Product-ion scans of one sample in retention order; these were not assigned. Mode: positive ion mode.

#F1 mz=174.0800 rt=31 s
{80.9281, 8}
{83.0129, 10}
{86.0585, 11}
{87.0465, 12}
{108.9801, 14}
{132.0048, 9}
{139.0364, 10}
{142.9476, 16}
{155.1050, 8}
{155.9714, 8}
{156.0985, 9}
{157.0940, 9}
{174.0808, 100}

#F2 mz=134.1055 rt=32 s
{86.0946, 46}
{87.0978, 100}
{88.0792, 7}
{88.1013, 4}
{97.0060, 5}
{106.9974, 6}
{132.1014, 3}

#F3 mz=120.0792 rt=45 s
{103.0525, 10}
{115.0023, 3}
{120.0781, 100}

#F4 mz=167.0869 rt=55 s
{103.0522, 5}
{120.0791, 100}
{121.0825, 13}
{125.9856, 1}
{131.0471, 1}
{149.0601, 4}
{150.0627, 1}
{167.0857, 6}

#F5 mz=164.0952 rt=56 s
{95.0150, 5}
{102.0956, 6}
{118.0627, 8}
{119.0724, 5}
{120.0800, 100}
{121.0860, 7}
{147.0477, 6}
{149.0597, 4}
{150.0128, 6}
{164.0913, 7}

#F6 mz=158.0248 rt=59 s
{84.0419, 7}
{89.9436, 4}
{106.9940, 6}
{107.9934, 5}
{112.0714, 4}
{112.1115, 3}
{113.0271, 16}
{115.9584, 3}
{124.9956, 8}
{134.9814, 4}
{146.0439, 5}
{146.9562, 3}
{158.0258, 100}

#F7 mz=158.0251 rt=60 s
{97.0084, 6}
{112.0222, 8}
{112.0742, 9}
{113.0275, 11}
{113.0786, 5}
{116.9675, 7}
{139.0419, 5}
{140.0712, 7}
{158.0247, 100}

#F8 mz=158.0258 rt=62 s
{97.0643, 6}
{97.9651, 3}
{106.9914, 15}
{111.0790, 4}
{113.0268, 8}
{113.0781, 7}
{114.9668, 4}
{125.0030, 10}
{126.9547, 6}
{128.9496, 6}
{133.9784, 6}
{135.0111, 6}
{135.9429, 4}
{140.0136, 11}
{142.9866, 5}
{152.9978, 6}
{158.0271, 100}

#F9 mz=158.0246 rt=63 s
{106.9929, 10}
{112.0174, 5}
{112.0742, 13}
{113.0309, 5}
{116.9743, 18}
{125.0000, 3}
{135.9438, 6}
{136.9554, 5}
{158.0252, 100}

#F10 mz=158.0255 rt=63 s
{78.9769, 7}
{79.0203, 7}
{106.9942, 15}
{112.0173, 5}
{112.0851, 4}
{113.0279, 10}
{113.0778, 7}
{114.0341, 6}
{124.9996, 19}
{130.0479, 5}
{135.9420, 16}
{152.9791, 5}
{153.9522, 4}
{158.0249, 100}

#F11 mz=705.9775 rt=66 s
{210.2663, 7}
{214.0304, 5}
{236.0952, 5}
{254.0736, 6}
{267.9377, 7}
{329.8676, 8}
{342.8418, 10}
{535.9618, 7}
{571.0776, 5}
{589.9905, 5}
{605.1769, 5}
{615.6440, 7}
{621.7202, 5}
{644.0090, 100}
{644.9470, 7}
{645.0031, 11}
{679.9116, 7}
{705.9770, 42}

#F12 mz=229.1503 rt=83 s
{110.0566, 61}
{117.9321, 45}
{118.9227, 63}
{145.9261, 43}
{153.1301, 49}
{156.0630, 73}
{181.9427, 41}
{196.0323, 53}
{204.9700, 100}
{210.1427, 37}
{229.1531, 71}

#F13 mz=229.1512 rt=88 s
{91.0524, 51}
{119.9528, 52}
{134.0087, 35}
{141.9583, 52}
{145.9302, 52}
{181.9456, 29}
{183.1454, 38}
{184.0514, 42}
{186.9566, 38}
{204.9598, 58}
{210.0548, 40}
{216.1363, 37}
{229.1530, 100}

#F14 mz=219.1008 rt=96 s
{111.0407, 22}
{149.0104, 22}
{167.0222, 18}
{193.0675, 21}
{194.9514, 31}
{201.0231, 17}
{217.1032, 100}

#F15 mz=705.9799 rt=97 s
{246.9230, 9}
{291.9022, 8}
{378.9986, 11}
{452.8749, 7}
{466.2446, 7}
{492.7717, 8}
{516.8001, 7}
{526.2679, 8}
{531.8705, 9}
{556.9622, 7}
{578.9886, 7}
{602.0212, 14}
{603.0119, 8}
{606.8990, 8}
{622.0223, 7}
{631.9329, 9}
{644.0111, 100}
{705.9810, 31}

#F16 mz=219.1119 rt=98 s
{84.9579, 13}
{147.0745, 9}
{157.0820, 11}
{177.0316, 12}
{180.9790, 16}
{203.1753, 9}
{216.9648, 11}
{217.1038, 100}

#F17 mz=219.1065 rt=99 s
{100.0707, 16}
{102.9670, 15}
{139.0902, 18}
{192.9474, 14}
{197.9303, 9}
{200.9902, 16}
{203.0750, 16}
{208.0415, 18}
{212.9499, 19}
{217.0628, 11}
{217.1049, 100}
{219.1027, 93}

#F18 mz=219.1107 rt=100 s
{82.0665, 28}
{147.9864, 19}
{149.0111, 14}
{170.9377, 38}
{186.9573, 15}
{194.9427, 16}
{195.9688, 22}
{210.9217, 23}
{217.1072, 100}

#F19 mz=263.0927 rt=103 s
{115.0210, 7}
{158.1178, 8}
{162.0373, 6}
{168.0613, 7}
{173.0872, 5}
{186.0840, 8}
{191.0459, 7}
{193.0364, 6}
{198.9776, 9}
{199.0936, 13}
{209.0309, 12}
{222.0629, 10}
{231.0553, 8}
{232.0791, 20}
{261.1255, 9}
{263.0921, 100}

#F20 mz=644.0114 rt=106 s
{246.8045, 3}
{280.8193, 6}
{297.9795, 6}
{327.9599, 7}
{350.0074, 4}
{414.9617, 4}
{475.0773, 3}
{517.9744, 3}
{544.0119, 6}
{586.9893, 4}
{595.1074, 4}
{622.0276, 3}
{640.9929, 8}
{641.4987, 13}
{644.0109, 100}

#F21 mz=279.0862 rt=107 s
{105.0682, 8}
{110.0674, 10}
{121.0704, 10}
{128.0700, 6}
{136.0538, 12}
{140.9166, 8}
{168.1128, 7}
{175.0276, 6}
{195.0451, 10}
{217.0535, 8}
{220.0904, 5}
{245.0927, 6}
{247.0630, 9}
{251.0897, 17}
{256.9050, 6}
{274.9108, 7}
{277.1205, 7}
{279.0887, 100}

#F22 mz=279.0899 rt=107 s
{114.9473, 5}
{136.0633, 5}
{138.0656, 6}
{151.0827, 8}
{162.1012, 8}
{163.0569, 6}
{165.0765, 6}
{210.0647, 7}
{217.1074, 5}
{218.9261, 5}
{220.0724, 15}
{233.0835, 6}
{234.0292, 6}
{243.8916, 5}
{251.0923, 12}
{253.1547, 5}
{277.1455, 8}
{279.0902, 100}

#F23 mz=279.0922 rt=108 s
{103.0376, 8}
{123.0711, 6}
{124.0829, 7}
{126.0046, 6}
{136.0732, 5}
{155.1344, 4}
{175.0258, 9}
{178.0390, 5}
{200.1002, 7}
{207.0559, 9}
{210.0692, 12}
{220.0773, 18}
{238.0656, 8}
{248.0716, 10}
{251.0964, 13}
{259.9644, 5}
{277.1209, 6}
{279.0892, 100}

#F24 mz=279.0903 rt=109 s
{91.0531, 12}
{122.0682, 13}
{123.0751, 11}
{135.0669, 7}
{136.0467, 7}
{136.0757, 6}
{139.1514, 7}
{146.0702, 11}
{152.0413, 13}
{195.0319, 8}
{196.0829, 8}
{226.9485, 14}
{233.0801, 13}
{248.0739, 12}
{249.0836, 8}
{251.0933, 8}
{260.0917, 9}
{279.0918, 100}

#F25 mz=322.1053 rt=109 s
{122.0716, 5}
{123.0776, 100}
{124.0792, 5}
{131.1276, 5}
{134.9942, 5}
{136.0781, 5}
{181.0566, 5}
{196.9869, 5}
{226.9780, 7}
{281.9774, 5}
{285.1226, 4}
{299.0302, 5}
{322.1020, 10}

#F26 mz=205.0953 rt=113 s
{87.0072, 3}
{117.0689, 3}
{118.0613, 13}
{132.0786, 10}
{143.0623, 3}
{144.0792, 15}
{146.0587, 43}
{147.0592, 9}
{159.0888, 6}
{160.0703, 3}
{162.1248, 3}
{170.0569, 5}
{177.0050, 4}
{188.0348, 3}
{188.0682, 100}
{189.0819, 6}
{197.1636, 3}
{205.0936, 17}

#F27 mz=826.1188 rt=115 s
{159.0929, 5}
{188.0648, 16}
{189.0762, 6}
{190.0748, 7}
{205.0961, 17}
{206.0903, 7}
{209.0812, 5}
{245.9406, 5}
{290.9238, 6}
{455.9738, 4}
{475.0542, 5}
{540.0115, 8}
{554.1024, 6}
{561.0508, 5}
{622.0308, 100}
{623.0330, 14}
{712.0125, 4}
{739.4017, 6}

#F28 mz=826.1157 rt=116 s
{142.0637, 7}
{188.0716, 15}
{205.0916, 14}
{207.0908, 9}
{224.9635, 7}
{291.9377, 8}
{301.1028, 9}
{403.0709, 9}
{513.0594, 7}
{540.0009, 19}
{558.0085, 9}
{575.9595, 7}
{597.1114, 9}
{621.9061, 9}
{622.0231, 100}
{622.4604, 10}
{623.0363, 13}
{717.4947, 9}

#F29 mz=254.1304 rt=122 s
{87.0432, 19}
{89.0582, 56}
{103.0371, 48}
{121.0833, 9}
{131.0672, 14}
{133.0836, 72}
{134.0882, 8}
{134.8190, 4}
{147.0667, 4}
{151.0970, 10}
{177.1070, 7}
{195.1147, 4}
{207.1206, 44}
{210.0644, 4}
{235.1198, 9}
{237.1356, 4}
{239.1466, 100}
{254.1331, 4}

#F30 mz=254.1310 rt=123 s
{87.0426, 19}
{89.0578, 81}
{103.0369, 74}
{104.0424, 3}
{121.0542, 4}
{121.0842, 27}
{131.0682, 20}
{132.0731, 3}
{133.0841, 68}
{147.0679, 5}
{151.0928, 7}
{165.0749, 4}
{177.1104, 10}
{195.1212, 5}
{207.1220, 44}
{235.1178, 7}
{237.1252, 3}
{239.1468, 100}

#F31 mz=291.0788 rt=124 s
{132.9634, 6}
{145.0147, 7}
{148.0134, 5}
{158.9727, 5}
{159.0305, 13}
{177.0474, 12}
{188.9737, 6}
{195.0538, 11}
{200.8923, 7}
{208.9800, 6}
{212.9418, 7}
{231.0802, 11}
{240.0828, 5}
{251.0937, 8}
{283.0475, 7}
{284.8087, 6}
{289.0884, 100}
{291.0806, 58}

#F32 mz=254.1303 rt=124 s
{87.0428, 20}
{89.0581, 97}
{103.0376, 100}
{103.0750, 5}
{104.0428, 8}
{119.0667, 9}
{121.0859, 43}
{131.0693, 30}
{133.0845, 83}
{147.0652, 18}
{151.0970, 14}
{163.0924, 6}
{177.1111, 9}
{195.1198, 7}
{207.1212, 73}
{235.1162, 19}
{239.1478, 94}
{254.1335, 6}

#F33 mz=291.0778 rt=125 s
{123.1171, 4}
{136.0712, 5}
{139.0436, 5}
{158.9662, 6}
{163.0246, 5}
{177.0397, 5}
{181.0375, 5}
{189.0389, 4}
{203.0478, 5}
{208.0640, 4}
{221.0755, 5}
{227.2150, 5}
{231.0837, 12}
{250.0516, 6}
{265.0922, 5}
{289.0303, 8}
{289.0884, 100}
{291.0771, 54}

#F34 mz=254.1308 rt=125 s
{87.0414, 7}
{89.0584, 48}
{103.0365, 75}
{103.0749, 4}
{119.0682, 7}
{121.0852, 33}
{131.0677, 20}
{133.0845, 70}
{147.0630, 7}
{151.0934, 5}
{177.1085, 12}
{195.1245, 5}
{207.1208, 55}
{209.1004, 7}
{235.1163, 14}
{236.1176, 8}
{239.1477, 100}
{254.1319, 8}

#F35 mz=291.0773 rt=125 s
{80.9705, 5}
{117.0677, 4}
{118.0874, 4}
{133.1030, 4}
{179.0413, 5}
{184.0695, 7}
{189.1141, 4}
{191.0892, 5}
{215.0142, 4}
{227.1979, 5}
{231.0831, 15}
{237.1481, 4}
{252.0900, 6}
{265.0944, 6}
{266.0633, 4}
{267.0145, 4}
{289.0875, 100}
{291.0810, 56}

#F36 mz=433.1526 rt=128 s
{110.0688, 14}
{123.0771, 29}
{124.0850, 32}
{125.0885, 11}
{136.0879, 6}
{206.1137, 5}
{223.9693, 5}
{249.0645, 5}
{249.1334, 5}
{250.1367, 5}
{253.1151, 15}
{282.1181, 7}
{340.8344, 7}
{359.7133, 5}
{404.0292, 5}
{413.0341, 6}
{418.1624, 7}
{433.1550, 100}

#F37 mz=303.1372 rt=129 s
{145.0582, 8}
{153.1212, 8}
{175.0962, 8}
{195.0249, 10}
{198.0221, 6}
{209.0754, 10}
{213.0676, 8}
{218.0709, 6}
{231.0705, 11}
{251.0935, 8}
{285.1625, 7}
{303.1389, 100}

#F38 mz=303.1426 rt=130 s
{131.0825, 7}
{141.0213, 7}
{147.1067, 7}
{163.0315, 8}
{184.0394, 8}
{203.8752, 6}
{216.0565, 7}
{217.0805, 10}
{221.0403, 8}
{222.1020, 9}
{223.1090, 7}
{243.0793, 10}
{258.8826, 7}
{263.0880, 7}
{278.9142, 7}
{284.2575, 6}
{295.1089, 9}
{303.1419, 100}

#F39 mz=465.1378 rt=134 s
{89.0598, 6}
{129.0966, 5}
{133.1004, 6}
{149.1259, 4}
{191.0074, 7}
{219.0878, 4}
{253.0040, 7}
{283.1125, 9}
{283.1635, 5}
{287.1444, 5}
{297.7289, 5}
{320.9094, 5}
{332.1711, 4}
{405.2211, 5}
{407.9236, 7}
{445.1474, 7}
{450.4918, 5}
{465.1414, 100}

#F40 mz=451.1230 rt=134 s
{195.1024, 13}
{207.0431, 11}
{241.0008, 9}
{255.0767, 8}
{277.9372, 8}
{287.1829, 8}
{295.1129, 8}
{304.1337, 8}
{318.0995, 13}
{331.1666, 10}
{363.8406, 8}
{376.9698, 8}
{422.0535, 10}
{429.0133, 9}
{448.2029, 8}
{449.1350, 12}
{449.2400, 8}
{451.1210, 100}

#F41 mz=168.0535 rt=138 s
{84.9600, 5}
{86.0210, 3}
{102.9716, 3}
{113.0279, 4}
{116.0151, 4}
{116.9593, 2}
{125.0595, 3}
{126.0443, 15}
{126.9694, 4}
{135.0444, 8}
{139.0512, 6}
{142.0355, 5}
{145.0194, 3}
{148.0543, 25}
{148.9722, 4}
{151.0974, 2}
{163.0261, 6}
{168.0532, 100}

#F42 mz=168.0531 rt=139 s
{79.0520, 4}
{84.9584, 11}
{94.0659, 3}
{95.0484, 3}
{113.0349, 4}
{116.9652, 4}
{117.0389, 5}
{126.0442, 8}
{135.0484, 5}
{139.0519, 23}
{144.9923, 4}
{145.0486, 5}
{148.0536, 9}
{168.0532, 100}

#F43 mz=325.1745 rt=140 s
{83.0433, 9}
{89.0612, 17}
{95.0459, 8}
{103.0365, 69}
{123.0515, 9}
{146.0917, 8}
{147.0626, 7}
{148.9824, 8}
{163.0976, 9}
{169.0929, 9}
{185.0998, 9}
{207.1120, 95}
{215.1920, 10}
{265.1304, 9}
{285.1849, 8}
{303.1455, 8}
{311.1333, 22}
{325.1722, 100}

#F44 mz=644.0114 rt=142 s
{171.1077, 6}
{223.0689, 8}
{276.0721, 6}
{367.0598, 8}
{399.1501, 6}
{409.0096, 6}
{435.2200, 6}
{442.8665, 6}
{454.2340, 9}
{491.0496, 6}
{526.2069, 7}
{540.6874, 5}
{553.2646, 6}
{558.0251, 8}
{574.4955, 7}
{584.0250, 6}
{641.0021, 15}
{644.0118, 100}

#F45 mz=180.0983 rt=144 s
{93.0734, 10}
{94.0596, 5}
{102.9473, 8}
{113.9628, 6}
{120.0505, 9}
{123.0581, 7}
{137.9597, 7}
{180.0974, 100}

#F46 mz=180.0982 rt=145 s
{120.0555, 5}
{155.9726, 4}
{164.0696, 4}
{180.0967, 100}

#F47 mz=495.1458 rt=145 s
{151.0447, 6}
{180.0913, 17}
{188.0762, 8}
{214.0685, 7}
{243.1206, 12}
{262.9807, 7}
{265.9780, 7}
{336.1130, 5}
{337.2058, 12}
{341.1201, 11}
{357.1136, 6}
{375.1828, 5}
{388.1649, 8}
{416.2884, 7}
{459.1086, 8}
{479.2108, 7}
{493.1708, 6}
{495.1475, 100}

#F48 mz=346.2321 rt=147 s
{87.0426, 1}
{89.0585, 53}
{90.0613, 4}
{107.0686, 1}
{133.0847, 44}
{134.0887, 5}
{177.1102, 16}
{178.1113, 2}
{183.0769, 1}
{221.1386, 5}
{239.1451, 3}
{283.1729, 4}
{309.1895, 1}
{327.1999, 100}
{328.2048, 29}
{329.2043, 5}
{344.2257, 6}

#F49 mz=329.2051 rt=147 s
{87.0425, 2}
{89.0582, 100}
{90.0620, 5}
{107.0694, 3}
{117.0858, 1}
{131.0679, 1}
{133.0844, 100}
{134.0885, 10}
{151.0959, 2}
{177.1095, 35}
{178.1140, 4}
{195.1212, 2}
{221.1381, 9}
{239.1465, 8}
{283.1745, 6}
{327.1364, 1}
{327.2006, 89}
{329.2068, 5}

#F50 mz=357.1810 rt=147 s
{87.0426, 23}
{89.0584, 33}
{103.0372, 67}
{103.0742, 10}
{131.0699, 11}
{133.0838, 50}
{147.0635, 11}
{150.0881, 6}
{176.0692, 8}
{177.1102, 10}
{191.0945, 18}
{205.0727, 5}
{221.1313, 6}
{295.1715, 6}
{327.2007, 8}
{341.1794, 100}
{342.1842, 10}
{357.1827, 33}

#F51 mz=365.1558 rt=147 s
{305.1563, 8}
{306.1609, 1}
{363.1615, 100}
{365.1568, 14}

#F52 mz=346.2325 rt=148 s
{87.0430, 2}
{89.0582, 45}
{90.0615, 3}
{107.0679, 1}
{133.0843, 43}
{134.0873, 5}
{177.1104, 18}
{178.1142, 2}
{183.0762, 2}
{195.1228, 1}
{221.1376, 5}
{239.1471, 3}
{240.1509, 1}
{283.1744, 3}
{327.2001, 100}
{328.2039, 31}
{329.2059, 4}
{344.2274, 6}

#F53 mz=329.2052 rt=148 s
{87.0414, 2}
{89.0582, 96}
{90.0622, 6}
{91.0718, 1}
{107.0690, 4}
{131.0699, 2}
{133.0845, 100}
{134.0889, 10}
{135.0995, 1}
{177.1106, 33}
{178.1149, 6}
{195.1225, 3}
{221.1373, 8}
{239.1465, 4}
{240.1498, 1}
{283.1738, 9}
{327.1997, 92}
{329.2034, 4}

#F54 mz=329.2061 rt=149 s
{89.0584, 86}
{90.0615, 6}
{91.0647, 2}
{107.0680, 4}
{133.0840, 100}
{134.0878, 12}
{177.1101, 43}
{178.1137, 7}
{195.1237, 2}
{221.1367, 11}
{222.1369, 2}
{239.1486, 4}
{265.1666, 2}
{283.1743, 7}
{284.1840, 1}
{309.1848, 1}
{327.1996, 97}
{329.2103, 3}

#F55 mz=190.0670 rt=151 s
{97.9898, 5}
{100.9891, 4}
{126.0438, 10}
{139.9820, 5}
{144.0205, 4}
{146.0395, 4}
{146.0590, 6}
{149.9642, 3}
{153.0622, 8}
{161.0649, 15}
{163.0212, 5}
{165.9801, 6}
{168.0567, 12}
{172.0047, 5}
{190.0660, 100}

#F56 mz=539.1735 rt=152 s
{132.9845, 5}
{158.0998, 5}
{160.0914, 5}
{186.0877, 8}
{187.1434, 4}
{218.0768, 5}
{289.0785, 5}
{419.2197, 12}
{422.0795, 5}
{437.2329, 10}
{439.2383, 8}
{459.0529, 4}
{461.2152, 5}
{473.0443, 5}
{476.9661, 6}
{536.2073, 6}
{537.1912, 5}
{539.1718, 100}

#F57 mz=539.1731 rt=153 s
{83.0486, 5}
{127.0044, 5}
{195.0375, 4}
{203.0335, 5}
{206.0460, 4}
{213.9980, 6}
{248.1463, 5}
{295.2253, 4}
{312.0382, 4}
{326.7556, 6}
{339.2152, 4}
{345.1043, 5}
{351.0793, 6}
{377.1456, 12}
{419.2242, 7}
{437.2367, 10}
{439.2460, 8}
{539.1740, 100}

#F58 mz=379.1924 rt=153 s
{135.9880, 4}
{147.1138, 4}
{175.0298, 5}
{189.0383, 4}
{191.1105, 4}
{192.1093, 4}
{195.0651, 4}
{247.9267, 4}
{263.8040, 4}
{275.0868, 5}
{290.1211, 5}
{319.1363, 25}
{320.1410, 5}
{333.3529, 4}
{338.9862, 5}
{377.0859, 4}
{377.1389, 100}
{379.1959, 58}

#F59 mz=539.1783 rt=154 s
{136.0831, 10}
{188.0788, 7}
{206.0878, 8}
{213.0780, 6}
{222.9875, 7}
{237.0812, 7}
{317.1352, 6}
{333.1905, 7}
{381.1896, 9}
{419.2208, 14}
{437.2349, 17}
{439.7685, 7}
{510.2102, 7}
{523.2944, 7}
{537.0466, 7}
{537.1334, 8}
{537.2043, 10}
{539.1716, 100}

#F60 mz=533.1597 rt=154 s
{144.1024, 33}
{231.1146, 7}
{270.0582, 7}
{270.1080, 6}
{279.0651, 7}
{279.1342, 9}
{305.1447, 6}
{341.1115, 11}
{426.2248, 7}
{433.2856, 9}
{437.1590, 6}
{437.2346, 100}
{438.2346, 35}
{450.3977, 8}
{451.2097, 12}
{516.1731, 6}
{517.1769, 7}
{533.1608, 12}

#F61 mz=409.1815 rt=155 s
{119.0694, 2}
{121.0991, 2}
{161.0203, 2}
{179.0460, 1}
{190.0950, 2}
{205.0938, 3}
{214.9722, 2}
{225.1128, 1}
{247.1362, 1}
{255.8621, 3}
{320.9206, 2}
{355.2389, 1}
{381.1963, 1}
{389.6542, 1}
{390.0031, 2}
{407.0169, 2}
{407.1885, 30}
{409.1808, 100}

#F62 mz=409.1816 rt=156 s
{158.0959, 1}
{292.1123, 1}
{349.1808, 12}
{407.1092, 1}
{407.1875, 100}
{409.1808, 65}

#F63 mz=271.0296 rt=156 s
{80.0512, 2}
{92.0474, 22}
{93.0508, 5}
{108.0441, 17}
{113.0700, 2}
{115.0135, 2}
{116.0271, 11}
{119.0835, 2}
{129.9561, 2}
{137.0525, 2}
{155.8164, 1}
{156.0093, 100}
{157.0135, 9}
{158.0034, 1}
{225.1599, 2}
{229.0309, 2}
{247.0802, 2}
{271.0311, 33}

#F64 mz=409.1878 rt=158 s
{349.1831, 14}
{350.1842, 2}
{407.1875, 100}
{409.1919, 7}

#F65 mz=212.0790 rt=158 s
{91.0231, 4}
{107.0715, 4}
{112.0266, 4}
{126.0443, 2}
{135.0472, 3}
{139.0508, 11}
{147.0378, 4}
{151.1092, 4}
{159.0273, 2}
{161.0607, 16}
{168.0571, 5}
{174.0696, 3}
{177.0079, 2}
{181.0359, 2}
{183.0757, 29}
{191.0540, 3}
{207.0511, 6}
{212.0780, 100}

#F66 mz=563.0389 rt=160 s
{130.0852, 5}
{135.0173, 4}
{191.1183, 4}
{204.9534, 4}
{270.7701, 4}
{287.1381, 4}
{292.1178, 6}
{293.0123, 100}
{294.0178, 26}
{295.0062, 8}
{303.1553, 4}
{311.0193, 12}
{351.1656, 4}
{481.2644, 32}
{482.2815, 6}
{529.2373, 4}
{549.2638, 7}
{560.6950, 4}

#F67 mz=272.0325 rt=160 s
{92.0479, 11}
{108.0427, 22}
{109.0474, 4}
{116.0258, 8}
{156.0097, 100}
{157.0118, 7}
{158.0076, 5}
{177.9723, 2}
{272.0313, 7}

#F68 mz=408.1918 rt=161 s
{110.0943, 4}
{132.0595, 4}
{136.0777, 4}
{156.0579, 4}
{172.1318, 4}
{205.0101, 4}
{240.0006, 4}
{244.0910, 4}
{270.9478, 4}
{307.2963, 4}
{345.1399, 4}
{349.1087, 4}
{349.1824, 81}
{350.1819, 7}
{371.3512, 4}
{406.2161, 4}
{406.3008, 4}
{408.1919, 100}

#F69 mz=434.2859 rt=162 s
{87.0434, 2}
{89.0583, 30}
{90.0627, 1}
{133.0842, 38}
{134.0878, 3}
{177.1102, 21}
{178.1135, 3}
{221.1357, 7}
{265.1641, 3}
{283.1739, 2}
{309.1899, 2}
{327.1995, 3}
{371.2247, 4}
{415.2526, 100}
{416.2559, 22}
{417.2585, 5}
{432.2791, 34}
{434.2840, 2}

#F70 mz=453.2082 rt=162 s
{110.0700, 2}
{131.0820, 1}
{175.0042, 1}
{181.0977, 1}
{214.1386, 2}
{224.0876, 1}
{233.0677, 2}
{253.1150, 2}
{311.1562, 1}
{315.1276, 1}
{334.1532, 2}
{355.1919, 2}
{379.2047, 1}
{409.1999, 2}
{433.0973, 2}
{451.2114, 24}
{451.2929, 1}
{453.2094, 100}

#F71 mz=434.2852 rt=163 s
{87.0426, 2}
{89.0583, 32}
{90.0617, 1}
{133.0841, 36}
{134.0884, 3}
{177.1103, 18}
{178.1146, 2}
{221.1368, 6}
{227.1021, 1}
{265.1622, 3}
{309.1868, 2}
{327.1985, 3}
{371.2260, 4}
{415.2526, 100}
{416.2556, 21}
{417.2586, 5}
{432.2790, 35}
{434.2845, 2}

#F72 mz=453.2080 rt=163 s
{113.0726, 1}
{124.0871, 1}
{178.1012, 1}
{216.0571, 1}
{227.1027, 1}
{233.0646, 1}
{244.1504, 1}
{253.1132, 1}
{283.1194, 2}
{301.0312, 1}
{349.1348, 1}
{364.0660, 1}
{393.2130, 5}
{394.2143, 1}
{449.3781, 1}
{451.1375, 1}
{451.2110, 49}
{453.2089, 100}

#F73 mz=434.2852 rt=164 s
{87.0422, 1}
{89.0581, 29}
{131.0687, 1}
{133.0842, 34}
{134.0874, 2}
{177.1102, 19}
{178.1132, 1}
{221.1368, 7}
{265.1629, 3}
{283.1741, 2}
{309.1892, 2}
{327.2001, 3}
{371.2273, 3}
{415.2527, 100}
{416.2557, 24}
{417.2587, 5}
{432.2792, 34}
{434.2873, 2}

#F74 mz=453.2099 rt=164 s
{393.2090, 16}
{394.2145, 3}
{451.2138, 100}
{453.2115, 17}

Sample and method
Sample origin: Homo sapiens
Acquired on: maXis impact HD
Method: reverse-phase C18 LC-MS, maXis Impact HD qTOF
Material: stool (fecal swab)
Extract: 90% ethanol-water
Project: American Gut Phase 1 - Metabolomics
